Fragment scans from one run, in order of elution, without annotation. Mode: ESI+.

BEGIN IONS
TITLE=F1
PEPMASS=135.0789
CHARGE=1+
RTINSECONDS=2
84.032 12
93.045 100
94.053 80
135.079 64
END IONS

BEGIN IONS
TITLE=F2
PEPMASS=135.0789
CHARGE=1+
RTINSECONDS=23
84.032 11
93.045 100
94.053 81
135.079 67
END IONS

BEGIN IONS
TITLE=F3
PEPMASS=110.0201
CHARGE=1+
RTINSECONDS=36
56.965 5
67.055 4
77.999 5
79.018 7
87.004 100
88.023 5
96.009 12
END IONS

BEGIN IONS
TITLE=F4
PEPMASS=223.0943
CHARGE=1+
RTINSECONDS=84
58.066 5
70.065 3
84.081 2
101.060 2
107.086 3
119.049 4
120.081 3
122.096 5
124.076 2
136.076 5
155.975 3
163.039 4
177.090 3
177.956 2
178.123 3
200.972 2
205.082 3
223.094 100
END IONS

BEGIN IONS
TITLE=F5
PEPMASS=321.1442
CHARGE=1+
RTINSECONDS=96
70.066 31
72.081 17
84.081 22
86.097 23
111.044 19
180.081 14
204.081 13
222.092 58
223.095 13
240.103 36
250.086 15
258.112 14
259.117 15
268.096 27
286.107 23
303.134 33
304.118 23
321.147 100
END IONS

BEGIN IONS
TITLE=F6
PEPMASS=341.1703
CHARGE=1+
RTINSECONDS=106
70.066 18
72.081 12
84.081 19
86.097 21
98.096 15
164.071 30
178.086 20
180.065 14
182.082 18
200.107 24
205.097 16
242.118 33
245.128 18
270.113 10
287.139 48
305.149 23
323.160 12
341.168 100
END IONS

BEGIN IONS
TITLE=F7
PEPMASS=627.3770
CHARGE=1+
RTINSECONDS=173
108.081 4
124.076 4
138.091 14
166.086 38
168.102 7
180.102 100
245.165 18
305.185 73
306.189 5
END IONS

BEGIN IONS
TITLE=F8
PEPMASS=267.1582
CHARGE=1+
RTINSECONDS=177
81.070 22
93.070 18
95.085 21
99.044 18
107.086 29
121.101 23
123.080 18
145.101 27
171.117 22
185.132 21
189.127 20
191.107 29
203.143 47
227.176 24
231.138 39
249.113 29
249.149 65
267.158 100
END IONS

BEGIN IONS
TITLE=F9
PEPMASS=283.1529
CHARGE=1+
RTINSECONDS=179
81.070 8
83.086 8
93.070 9
95.049 8
95.086 11
99.044 13
101.060 8
107.085 8
119.085 7
126.091 9
137.096 8
145.101 9
163.112 12
223.133 10
247.132 11
247.169 8
265.144 13
283.151 100
END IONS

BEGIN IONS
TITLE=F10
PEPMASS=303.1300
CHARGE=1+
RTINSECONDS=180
124.076 5
180.102 20
229.134 19
243.113 12
257.128 100
258.112 9
258.133 5
285.123 35
303.134 16
END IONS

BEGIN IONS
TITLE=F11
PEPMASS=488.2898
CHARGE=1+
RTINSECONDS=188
110.071 8
178.098 24
180.102 10
184.108 8
196.108 100
345.145 11
488.287 21
END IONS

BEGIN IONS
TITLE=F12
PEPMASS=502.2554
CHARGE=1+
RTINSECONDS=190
140.068 5
148.076 5
180.102 17
194.081 12
209.105 76
210.111 16
210.125 14
273.160 6
301.154 9
333.181 100
334.184 6
345.145 32
END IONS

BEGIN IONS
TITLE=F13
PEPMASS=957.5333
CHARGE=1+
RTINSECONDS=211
180.101 7
182.118 4
238.075 26
256.085 12
345.148 12
363.159 100
364.163 5
381.170 37
651.342 62
652.348 9
END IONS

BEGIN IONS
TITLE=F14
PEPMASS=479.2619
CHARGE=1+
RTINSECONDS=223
148.073 26
202.084 100
315.167 16
327.168 26
479.261 31
END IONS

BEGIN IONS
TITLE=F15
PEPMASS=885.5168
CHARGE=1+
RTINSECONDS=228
180.102 10
343.165 100
344.170 12
468.249 10
END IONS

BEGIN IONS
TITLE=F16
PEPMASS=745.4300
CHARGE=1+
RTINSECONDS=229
161.071 4
163.087 10
180.102 10
269.128 4
286.154 7
328.165 100
329.170 7
335.196 5
453.250 41
454.255 4
END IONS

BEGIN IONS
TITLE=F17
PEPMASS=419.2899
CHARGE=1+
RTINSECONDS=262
67.055 32
70.066 100
81.070 49
93.070 30
95.086 37
107.086 27
109.101 32
112.076 64
114.091 46
119.086 24
121.101 34
129.102 28
147.081 28
151.075 24
245.190 24
342.244 24
401.280 87
419.284 66
END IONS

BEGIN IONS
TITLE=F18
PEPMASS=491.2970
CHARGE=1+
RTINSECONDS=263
69.070 5
81.070 11
83.086 5
85.065 5
93.070 8
95.086 10
105.070 6
107.086 7
109.101 8
119.086 7
121.101 7
131.086 5
133.101 6
149.096 11
159.117 6
165.091 8
473.286 8
491.297 100
END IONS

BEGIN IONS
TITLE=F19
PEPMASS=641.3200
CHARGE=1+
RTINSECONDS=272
162.091 10
180.102 100
181.106 5
208.134 10
212.066 13
224.066 44
295.139 13
303.170 13
304.173 12
337.151 39
355.161 28
479.245 23
480.248 5
496.236 10
538.256 35
539.266 85
540.267 10
621.324 18
END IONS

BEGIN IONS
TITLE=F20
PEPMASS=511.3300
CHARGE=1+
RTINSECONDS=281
67.055 58
81.070 100
93.070 66
95.086 79
105.070 48
107.086 61
109.101 47
119.086 53
121.101 57
131.085 60
133.101 59
145.101 46
147.117 51
171.117 74
217.123 92
221.154 49
235.132 50
475.303 57
END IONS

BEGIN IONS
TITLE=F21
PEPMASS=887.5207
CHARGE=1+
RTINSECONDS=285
126.091 5
166.086 9
168.102 7
180.102 100
181.105 4
303.170 23
305.185 20
345.181 17
430.270 28
470.265 22
595.349 9
END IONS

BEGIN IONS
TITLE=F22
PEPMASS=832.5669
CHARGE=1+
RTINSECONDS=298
62.060 22
155.010 8
268.263 7
299.257 100
300.261 6
379.224 6
422.267 21
440.277 26
END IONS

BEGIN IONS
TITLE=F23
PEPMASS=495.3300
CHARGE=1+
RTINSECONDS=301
69.070 48
81.070 100
85.065 50
93.070 75
95.086 94
99.080 55
105.070 52
107.086 56
109.101 51
119.086 51
121.101 54
133.101 56
145.101 48
149.096 56
159.117 49
161.133 51
441.298 50
495.336 56
END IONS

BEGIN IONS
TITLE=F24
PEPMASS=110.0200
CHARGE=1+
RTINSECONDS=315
77.999 7
87.004 100
96.009 14
END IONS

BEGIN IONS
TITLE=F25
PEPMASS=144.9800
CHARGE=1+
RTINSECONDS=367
62.929 17
103.956 10
121.966 100
144.982 9
END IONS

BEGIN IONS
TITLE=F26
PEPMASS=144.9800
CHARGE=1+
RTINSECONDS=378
62.929 16
103.956 10
121.966 100
144.982 10
END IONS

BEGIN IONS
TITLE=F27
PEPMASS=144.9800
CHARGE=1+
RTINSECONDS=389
62.929 17
103.956 10
121.966 100
144.982 10
END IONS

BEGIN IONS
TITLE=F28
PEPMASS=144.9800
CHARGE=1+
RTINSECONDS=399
62.929 15
103.955 9
121.966 100
144.982 11
END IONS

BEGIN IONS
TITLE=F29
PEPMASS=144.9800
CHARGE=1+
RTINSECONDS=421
62.929 17
103.956 11
121.966 100
144.982 9
END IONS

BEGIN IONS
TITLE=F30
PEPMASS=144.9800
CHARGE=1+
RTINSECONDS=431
62.929 16
103.956 11
121.966 100
144.982 8
END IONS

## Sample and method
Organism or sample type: Homo sapiens
Instrument: Q Exactive
Material: feces
Clinical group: healthy
Method: C18 positive ESI, Q Exactive
Extract: ethanol-water (9:1)
Study: Amerindians UrbanizationGradient
Keywords: feces, urine, skin, urban
